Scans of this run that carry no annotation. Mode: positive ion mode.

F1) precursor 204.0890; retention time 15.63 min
91.051|84
92.049|28
96.040|88
96.943|15
97.041|29
98.057|56
99.037|60
101.026|24
103.051|43
104.054|32
105.066|100
107.081|23
109.020|23
109.103|26
115.066|27
116.073|45
117.057|33
119.079|23
120.081|37
126.057|31
129.063|20
138.061|85
141.070|19
143.059|29
144.073|40
145.070|20
173.125|16
175.104|20

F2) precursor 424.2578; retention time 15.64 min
91.049|14
93.063|3
95.081|8
96.041|19
97.028|7
98.055|8
103.053|3
105.069|100
106.072|9
107.084|10
109.031|5
109.094|3
117.070|3
119.084|38
120.089|4
121.098|6
126.053|18
127.053|3
133.099|4
138.054|37
144.065|9
145.100|3
147.117|43
148.122|7
168.062|3
353.247|14
354.244|4
371.258|18

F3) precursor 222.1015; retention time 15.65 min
91.048|45
93.063|30
95.087|27
96.039|80
97.047|12
98.052|45
102.041|35
103.054|82
104.058|28
106.076|30
107.083|38
115.054|29
116.054|87
117.063|45
119.080|27
120.040|34
126.063|29
127.052|45
130.076|31
134.098|21
135.116|23
137.062|36
138.051|100
139.057|17
143.076|31
162.951|10
177.072|23
178.117|31

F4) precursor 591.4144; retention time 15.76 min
100.074|32
109.102|32
126.055|61
269.097|38
295.118|48
333.107|45
348.111|100
353.237|50
355.245|34
362.141|43
365.153|62
367.133|69
368.320|92
371.254|34
376.101|66
432.317|34
436.164|31
453.166|32
467.203|30
553.363|48
571.454|60
573.415|72
574.438|33
575.216|45
575.431|34
588.424|30
589.225|66
589.415|87

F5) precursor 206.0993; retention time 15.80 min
97.009|16
101.038|21
102.042|23
103.054|39
104.043|11
105.053|10
106.083|6
109.011|11
116.045|21
118.059|13
119.045|19
126.965|6
128.048|100
129.050|72
130.046|10
131.039|11
132.078|7
138.060|10
139.086|11
147.046|11
151.018|12
152.073|19
155.069|8
177.064|21
178.077|34
179.065|6
181.068|10
186.043|13

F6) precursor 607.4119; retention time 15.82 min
91.049|1
103.119|2
105.068|2
107.081|2
119.084|1
120.077|2
305.221|1
335.232|2
348.119|2
351.148|2
533.405|2
555.397|2
557.408|1
569.426|2
573.401|6
574.402|2
575.420|2
587.435|2
589.406|2
591.413|58
592.415|21
593.425|1
605.438|4
607.410|100

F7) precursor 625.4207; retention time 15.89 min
102.088|6
335.233|2
489.368|3
555.396|2
573.407|4
589.399|5
590.401|3
591.410|5
607.408|100
608.411|45
609.413|13
610.423|3
625.416|3

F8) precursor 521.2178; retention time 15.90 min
122.059|8
268.099|11
269.097|3
282.099|2
306.114|3
307.121|3
310.099|4
311.102|3
318.108|2
319.120|16
320.123|4
333.132|3
348.110|9
349.118|3
350.129|4
351.147|31
352.150|7
361.121|4
362.127|16
363.132|3
365.140|3
376.119|2
394.154|12
395.156|2
404.136|8
405.143|2
436.164|3
521.217|100

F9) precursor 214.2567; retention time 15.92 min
89.032|43
91.046|63
93.102|26
95.050|68
104.050|18
106.089|60
107.095|21
109.095|38
114.966|67
115.044|56
116.038|10
116.096|44
117.057|69
121.064|100
126.034|57
129.049|76
158.059|40

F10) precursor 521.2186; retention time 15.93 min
122.059|9
268.099|12
269.101|4
282.104|2
306.115|2
307.121|4
310.096|4
319.122|13
320.124|4
333.132|4
338.125|2
348.112|9
350.127|4
351.148|31
352.146|8
361.126|3
362.128|17
363.134|2
365.148|3
376.115|2
392.141|2
394.155|11
395.154|3
404.140|8
405.141|3
436.161|2
518.404|3
521.217|100

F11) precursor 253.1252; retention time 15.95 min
94.025|17
103.055|15
104.052|4
107.070|2
108.068|3
112.038|100
113.043|12
121.045|5
122.041|3
123.092|30
124.096|3
130.062|39
131.067|2
136.020|2
140.037|11
151.051|5
207.112|5

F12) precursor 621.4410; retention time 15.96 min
91.051|3
102.089|13
105.067|2
285.178|3
310.099|2
335.235|2
353.237|2
453.342|2
471.359|3
505.366|4
549.402|3
567.413|3
585.432|7
586.430|3
589.391|3
603.431|8
604.440|5
605.403|2
607.415|100
608.421|7
621.444|19

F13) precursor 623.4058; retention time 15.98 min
102.088|8
119.111|2
335.235|2
351.226|2
573.401|6
585.429|3
586.431|3
589.400|4
591.415|5
607.413|100
608.417|39
609.419|7
621.438|8
623.404|32

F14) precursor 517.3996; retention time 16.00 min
102.088|1
105.068|1
119.078|1
128.114|1
131.070|1
138.049|1
145.137|1
268.100|3
269.182|2
282.102|2
285.099|1
310.100|2
319.124|1
319.229|1
334.130|1
348.112|2
351.149|4
362.125|3
375.264|4
394.172|2
463.301|1
497.350|2
498.366|1
499.381|11
500.393|3
501.380|2
515.327|4
517.399|100

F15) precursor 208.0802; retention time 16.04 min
91.035|19
97.006|32
108.052|35
109.052|48
110.987|14
115.057|48
118.062|23
119.033|71
120.037|48
121.999|32
123.082|10
124.006|20
125.009|100
130.065|82
133.027|10
137.024|24
138.010|29
139.111|34
141.041|36
142.058|23
165.022|29
178.030|32
206.096|35
208.077|30

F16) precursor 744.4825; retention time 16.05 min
102.089|5
105.067|7
107.082|8
126.049|6
285.217|5
310.096|8
333.206|5
338.125|5
348.121|6
353.231|8
395.244|10
467.210|11
505.377|79
506.383|36
507.392|9
521.404|19
522.393|15
523.389|100
524.388|29
525.391|20
526.172|5
539.377|15
540.367|5
541.387|22
542.396|12
543.380|34
726.457|6
742.451|66

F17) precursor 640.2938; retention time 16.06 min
102.091|41
105.071|8
119.115|13
174.082|10
283.104|9
295.122|10
310.095|13
312.103|12
325.114|10
338.128|28
351.141|14
396.334|18
423.340|9
467.199|14
479.180|49
480.181|18
519.189|10
571.394|10
605.420|11
607.402|43
608.257|9
623.401|100
624.414|46
625.413|61
626.404|16
637.423|9
638.277|12
638.387|12

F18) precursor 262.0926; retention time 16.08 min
91.049|3
97.008|12
98.000|3
99.024|27
103.054|2
105.078|4
106.081|3
112.018|7
113.033|5
115.051|4
126.037|100
127.041|8
128.034|3
262.090|67

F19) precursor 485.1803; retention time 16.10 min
107.090|6
114.089|11
119.081|5
255.091|19
256.098|6
268.098|6
281.095|5
282.095|6
283.086|38
284.097|12
285.091|5
287.079|7
295.107|6
310.095|5
311.080|14
312.114|100
313.112|26
328.109|44
329.109|18
338.125|8
356.101|78
357.103|13
358.099|5
440.160|11
441.196|9
442.196|7
469.328|11
483.184|7

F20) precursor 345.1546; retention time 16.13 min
91.055|36
93.060|30
95.081|44
105.073|55
108.054|34
109.085|57
117.066|31
119.078|34
123.093|30
129.083|36
144.043|32
155.075|74
187.113|30
269.116|33
275.204|60
278.129|34
284.148|37
285.089|45
291.234|30
293.211|77
294.211|55
311.049|37
311.206|100
313.100|52
317.132|31
326.173|47
328.100|58
330.086|41

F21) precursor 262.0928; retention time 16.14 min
91.050|3
97.005|10
99.022|29
100.025|3
106.087|2
112.025|2
113.026|2
126.036|100
127.043|6
128.028|3
262.090|64

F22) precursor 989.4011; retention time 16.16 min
338.129|3
348.113|40
349.117|20
350.117|3
362.128|14
363.131|7
394.154|16
395.158|9
404.139|4
405.140|3
436.165|10
437.169|6
495.203|100
496.205|70
497.209|14

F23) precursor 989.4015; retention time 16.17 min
338.127|3
348.114|43
349.116|21
350.117|3
362.128|15
363.132|7
394.154|17
395.157|8
404.139|5
405.139|3
436.164|11
437.169|6
495.202|100
496.205|69
497.207|15

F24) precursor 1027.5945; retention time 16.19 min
102.088|3
348.108|8
349.113|2
436.172|2
473.367|3
491.382|8
495.198|14
496.216|3
515.381|9
533.149|2
533.391|100
534.397|36
535.274|3
535.396|6

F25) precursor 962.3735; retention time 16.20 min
152.064|3
338.127|17
339.139|8
340.133|4
348.116|30
349.117|21
352.081|4
362.125|20
363.130|8
382.112|17
394.159|13
395.154|12
396.134|5
436.160|14
437.174|4
467.213|16
468.188|42
469.168|37
470.156|32
471.200|7
472.181|3
495.199|100
495.947|4
496.204|91
497.201|16
527.264|4
633.409|6
698.009|3

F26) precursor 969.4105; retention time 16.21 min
312.108|8
348.109|35
349.112|12
350.125|9
362.130|12
363.127|15
394.154|36
395.156|24
404.137|9
405.142|8
436.163|7
467.193|6
469.187|6
477.173|5
477.330|7
478.347|5
479.194|8
480.202|6
481.184|28
482.171|8
495.204|57
496.212|19
497.207|7
517.168|10
534.249|32
535.245|34
536.267|8
969.409|100

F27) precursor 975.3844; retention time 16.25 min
312.109|22
313.111|11
338.126|14
339.127|10
348.114|41
349.113|25
350.118|6
362.124|9
363.129|6
380.140|6
381.140|3
394.158|11
395.155|5
404.145|5
408.134|6
409.140|8
436.154|5
437.171|6
438.171|4
439.187|3
449.152|3
481.183|100
482.187|78
483.190|26
484.183|4
495.200|60
496.201|46
497.207|16

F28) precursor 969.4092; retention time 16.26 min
312.116|7
338.135|16
348.113|42
349.117|16
350.127|5
351.159|5
362.129|18
363.136|13
380.148|6
393.149|5
394.154|45
395.155|23
396.159|7
403.249|4
404.150|7
405.139|11
408.138|6
436.172|10
479.204|6
481.180|62
482.208|9
483.179|4
495.196|43
496.203|5
534.243|29
535.248|43
536.245|6
969.408|100

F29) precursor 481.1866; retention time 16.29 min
268.100|3
269.105|6
280.097|3
293.105|4
294.115|2
295.123|66
296.125|14
297.127|2
309.099|3
312.111|6
338.128|100
339.131|23
340.132|4
348.111|12
380.144|2
408.137|3
481.186|6

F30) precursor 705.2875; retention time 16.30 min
211.092|4
306.114|3
319.124|4
338.125|2
348.112|30
349.114|9
351.145|8
352.156|2
361.126|2
362.127|14
363.133|6
393.149|4
394.154|17
395.158|5
436.167|7
437.166|2
495.202|100
496.204|40
497.208|7
501.418|4

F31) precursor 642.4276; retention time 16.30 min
98.093|3
102.092|2
105.068|1
307.240|1
335.230|1
348.117|1
373.270|1
396.321|4
397.322|1
424.322|1
467.190|1
472.349|1
511.350|2
512.359|1
571.388|1
572.383|1
582.402|12
583.406|7
584.414|1
589.398|7
590.397|2
591.396|1
607.410|7
608.420|2
623.403|1
625.418|5
626.419|2
642.425|100

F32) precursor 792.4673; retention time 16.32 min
120.076|2
126.090|16
127.090|2
136.075|7
137.076|2
290.184|14
291.186|4
318.180|8
319.183|5
334.173|11
335.178|4
344.227|2
360.223|2
388.219|2
389.241|2
417.250|4
418.244|2
431.285|1
433.234|3
481.229|3
482.241|3
535.293|2
580.305|2
693.396|2
694.394|2
764.470|3
765.466|3
792.464|100

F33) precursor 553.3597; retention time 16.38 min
95.082|1
102.082|3
107.083|1
270.087|2
295.126|4
324.124|1
338.126|3
350.107|1
351.130|2
390.280|2
391.251|2
397.352|3
402.280|2
406.197|3
407.191|3
411.258|2
427.262|1
472.364|1
496.372|1
497.367|3
498.376|2
514.363|2
515.395|3
517.385|1
533.396|3
550.386|3
551.373|7
553.357|100

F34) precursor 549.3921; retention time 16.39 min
102.089|18
293.212|9
348.096|9
373.249|17
375.254|10
378.279|11
387.245|9
389.281|24
391.249|9
395.320|12
396.314|10
397.290|8
401.273|32
413.281|45
414.295|8
431.307|15
495.353|43
496.361|13
497.360|17
498.364|8
513.365|100
514.369|21
515.377|38
531.373|51
532.380|27
533.398|21
547.161|10
547.320|11

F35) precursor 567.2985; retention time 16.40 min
126.054|2
268.105|2
293.118|2
294.109|4
295.122|22
296.120|6
321.130|4
322.128|4
336.160|2
338.132|4
348.128|2
349.320|3
350.128|13
351.138|5
363.138|2
364.143|6
394.152|2
406.190|100
407.195|27
408.197|3
420.202|3
528.417|2
565.230|2
565.375|8

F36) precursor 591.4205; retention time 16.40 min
280.094|10
281.097|13
282.104|11
295.115|10
310.089|9
317.207|9
319.127|13
338.131|10
348.112|100
349.109|25
351.144|22
352.146|12
362.133|17
363.131|15
394.149|9
405.139|11
436.163|19
437.176|9
448.135|15
553.378|13
554.362|13
571.444|27
572.442|15
573.220|12
573.426|30
589.261|26
589.356|22
591.413|35

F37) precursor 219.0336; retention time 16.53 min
90.044|8
91.049|9
95.079|4
101.036|14
102.044|100
103.046|19
103.943|4
105.073|24
114.040|8
116.006|2
116.059|7
117.055|27
119.058|9
120.999|5
126.031|8
128.068|9
128.937|3
129.053|11
136.995|6
140.050|13
143.107|7
146.083|9
147.006|3
150.028|5
155.070|21
164.026|30
166.016|6

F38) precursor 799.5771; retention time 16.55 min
258.106|8
277.182|11
279.219|11
294.043|11
296.232|10
297.100|8
298.929|7
329.074|9
330.201|8
337.245|12
338.125|12
338.242|8
354.289|9
355.256|100
356.261|31
357.298|9
373.265|44
374.269|26
375.192|10
386.271|8
390.102|11
391.272|10
392.217|34
393.219|23
394.197|11
395.223|25
426.352|11
766.436|13

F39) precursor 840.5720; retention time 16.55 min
280.086|2
319.261|3
353.223|2
355.272|6
363.267|4
373.269|4
399.292|3
401.173|3
415.266|3
417.172|2
417.312|3
431.081|2
431.273|54
432.048|3
432.280|100
433.278|47
434.272|6
435.177|7
444.174|2
449.273|2
450.286|5
473.304|4
482.263|2
509.209|5
640.385|2
701.728|2
817.584|5
840.561|21

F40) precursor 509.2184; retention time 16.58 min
268.099|12
269.106|5
293.114|2
306.114|7
307.120|4
310.098|5
319.120|13
320.120|10
321.125|7
338.131|6
348.112|100
349.116|28
350.127|6
351.150|20
352.152|4
355.263|8
356.268|2
361.120|3
362.127|29
363.132|7
373.270|3
394.154|27
395.158|6
404.140|7
405.139|3
436.165|20
437.166|5
509.219|54

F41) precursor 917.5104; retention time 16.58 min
130.087|3
338.121|2
348.111|27
349.119|26
350.124|7
362.126|10
363.127|12
364.122|4
394.150|15
395.156|12
396.164|5
404.133|2
405.143|3
436.164|3
437.170|6
438.167|5
509.217|47
510.222|100
511.225|54
512.234|8
609.434|4
610.434|2

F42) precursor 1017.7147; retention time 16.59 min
335.238|3
348.112|9
349.118|3
362.127|4
394.155|4
436.164|2
509.216|37
510.222|16
511.225|4
555.395|10
556.397|5
573.403|16
574.407|9
591.413|29
592.417|16
593.419|6
609.427|100
610.429|59
611.430|14

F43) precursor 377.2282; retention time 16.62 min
106.080|1
120.083|1
121.067|1
339.262|1
355.263|1
356.266|2
357.270|12
358.270|2
375.288|1
377.230|100

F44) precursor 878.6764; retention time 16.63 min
293.208|22
355.257|91
356.277|31
357.277|23
363.295|51
364.305|28
374.274|36
381.314|77
382.317|85
383.312|83
399.319|47
400.344|33
417.337|36
418.315|26
426.318|32
427.328|27
436.175|29
438.248|24
470.382|65
471.376|71
472.376|51
473.186|22
509.212|20
536.271|24
844.641|23
862.644|100
863.658|74
864.651|36

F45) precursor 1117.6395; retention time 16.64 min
335.234|3
509.215|3
555.389|10
556.391|6
573.403|18
574.407|5
575.407|3
591.414|34
592.413|13
593.420|4
609.424|100
610.432|33
611.428|10

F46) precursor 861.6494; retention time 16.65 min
348.110|38
349.115|12
355.273|24
362.132|13
364.308|8
365.278|17
373.284|10
374.269|10
377.222|9
381.311|12
382.313|16
383.305|7
385.285|10
394.157|15
395.153|11
410.145|21
419.312|44
421.322|8
426.319|11
437.314|9
438.309|12
454.173|30
454.345|16
455.174|26
456.288|9
509.219|100
510.222|30
511.208|10

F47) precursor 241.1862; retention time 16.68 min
91.051|86
93.064|26
95.081|39
96.080|12
97.071|16
98.061|11
103.055|28
104.049|10
105.066|52
107.085|100
109.089|14
110.104|14
111.076|10
115.049|17
119.084|26
121.101|52
123.121|10
125.036|11
125.099|13
130.090|12
131.100|14
132.078|12
135.113|21
137.094|21
137.146|9
138.051|12
143.068|10
179.173|9

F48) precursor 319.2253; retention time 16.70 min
89.053|19
91.048|40
95.094|42
103.050|27
105.071|49
107.079|36
109.095|34
117.071|30
118.067|29
119.085|54
121.063|32
122.100|20
127.106|40
132.048|20
133.105|63
145.101|20
259.189|23
260.256|23
265.171|26
274.122|20
277.218|28
283.258|24
285.206|56
287.061|25
301.094|20
302.207|21
303.223|100
317.204|22

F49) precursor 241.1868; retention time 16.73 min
91.048|74
93.074|37
94.972|10
95.081|6
96.084|22
97.023|11
97.092|35
102.094|15
103.047|34
104.058|25
105.069|100
106.063|6
106.977|7
107.089|86
109.045|15
111.087|39
112.013|15
113.055|17
115.054|28
119.034|3
119.090|4
121.033|7
130.076|13
131.079|32
133.093|21
136.087|11
179.133|15
223.159|17

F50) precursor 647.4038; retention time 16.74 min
102.090|1
348.104|1
350.126|1
608.428|1
609.412|2
610.421|1
626.427|1
627.428|5
628.434|1
629.418|1
644.416|1
645.452|1
647.403|100

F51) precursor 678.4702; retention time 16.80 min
126.053|10
138.054|5
322.311|2
339.336|4
457.378|100
458.381|34
459.382|7
475.388|78
476.391|30
477.396|6

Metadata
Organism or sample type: Streptomyces fradiae
Instrument: micrOTOF-Q II
Study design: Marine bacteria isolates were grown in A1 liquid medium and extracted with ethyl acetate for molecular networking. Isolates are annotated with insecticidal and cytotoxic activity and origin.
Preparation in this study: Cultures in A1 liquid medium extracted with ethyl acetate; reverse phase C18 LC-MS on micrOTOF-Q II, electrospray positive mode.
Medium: A1 liquid medium
Insecticidal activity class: A
Material: bacterial culture extract
Method: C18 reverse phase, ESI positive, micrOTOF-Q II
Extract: ethyl acetate
Dataset: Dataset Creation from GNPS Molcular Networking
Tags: Marine, Bacteria
